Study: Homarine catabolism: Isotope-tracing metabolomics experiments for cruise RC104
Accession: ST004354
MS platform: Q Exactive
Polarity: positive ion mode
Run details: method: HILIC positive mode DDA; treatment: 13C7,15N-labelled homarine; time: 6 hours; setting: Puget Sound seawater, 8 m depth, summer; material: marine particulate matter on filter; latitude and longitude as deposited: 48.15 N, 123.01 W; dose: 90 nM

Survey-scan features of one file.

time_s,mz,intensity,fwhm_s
821,73.040,7.2e3,34
821,453.845,6.6e3,23
822,247.960,5.1e4,112
822,334.090,2.2e4,164
822,522.203,1.7e4,33
822,286.985,6.9e3,59
824,163.033,3.3e4,121
824,143.055,9.6e3,92
824,104.908,9.0e3,74
824,90.055,8.2e3,57
825,128.118,6.9e3,24
826,240.998,4.3e4,115
826,101.985,3.6e4,201
826,239.985,1.4e4,112
826,412.948,1.3e4,115
826,172.958,1.3e4,34
826,202.918,8.9e3,81
826,327.918,8.7e3,78
826,248.961,8.5e3,102
826,217.107,8.0e3,40
826,99.971,7.3e3,27
826,528.872,7.0e3,69
826,134.097,6.7e3,32
828,130.933,5.8e4,117
828,95.050,4.6e4,11
828,303.903,1.5e4,82
828,114.956,1.1e4,73
828,142.123,9.6e3,127
829,158.015,1.7e4,82
829,118.035,1.6e4,182
829,512.895,1.2e4,105
829,327.944,1.1e4,107
829,142.003,6.8e3,17
831,167.050,1.4e4,90
831,244.935,1.1e4,99
831,122.970,9.6e3,27
831,268.977,7.7e3,7
831,133.064,7.2e3,54
832,222.024,8.6e3,112
834,203.956,3.4e4,107
834,173.992,3.3e4,109
834,123.007,2.1e4,117
834,190.956,1.3e4,117
834,409.881,9.1e3,42
834,144.052,6.8e3,65
835,383.400,3.1e4,207
835,345.916,1.7e4,59
835,321.901,1.3e4,92
835,361.893,8.1e3,11
835,326.884,7.4e3,10
835,228.232,6.6e3,20
837,239.964,4.1e4,112
837,219.989,2.3e4,107
837,390.940,1.2e4,108
837,98.989,7.3e3,37
837,184.057,7.2e3,34
837,398.936,6.8e3,51
838,304.937,6.9e4,109
838,237.001,3.0e4,99
838,221.023,2.9e4,114
838,221.987,9.0e3,48
839,362.928,2.2e4,104
839,352.259,1.1e4,95
839,107.061,7.0e3,13
839,301.952,6.7e3,10
842,284.988,3.9e4,127
842,253.965,3.6e4,111
842,94.547,2.5e4,7
842,232.984,2.0e4,115
842,178.903,1.1e4,94
842,145.986,8.7e3,97
844,95.050,4.6e4,14
844,406.917,1.7e4,105
844,212.938,1.5e4,101
844,226.021,1.0e4,31
844,323.934,7.6e3,19
845,120.972,6.4e4,111
845,345.942,1.3e4,13
845,211.108,8.7e3,107
845,222.917,8.6e3,62
845,389.906,8.3e3,61
845,160.023,7.6e3,48
845,89.060,7.6e3,16
847,277.924,7.4e3,55
848,468.905,9.2e3,109
848,101.035,7.0e3,29
848,98.080,6.9e3,41
849,141.014,2.2e4,203
849,198.012,1.4e4,25
849,255.962,1.3e4,84
849,153.051,8.5e3,100
849,236.953,8.1e3,104
849,271.008,6.6e3,17
851,95.050,3.8e4,7
851,328.978,3.5e4,122
851,196.975,1.5e4,112
851,254.966,1.3e4,108
851,384.403,9.8e3,145
851,361.893,7.3e3,18
851,149.014,7.1e3,23
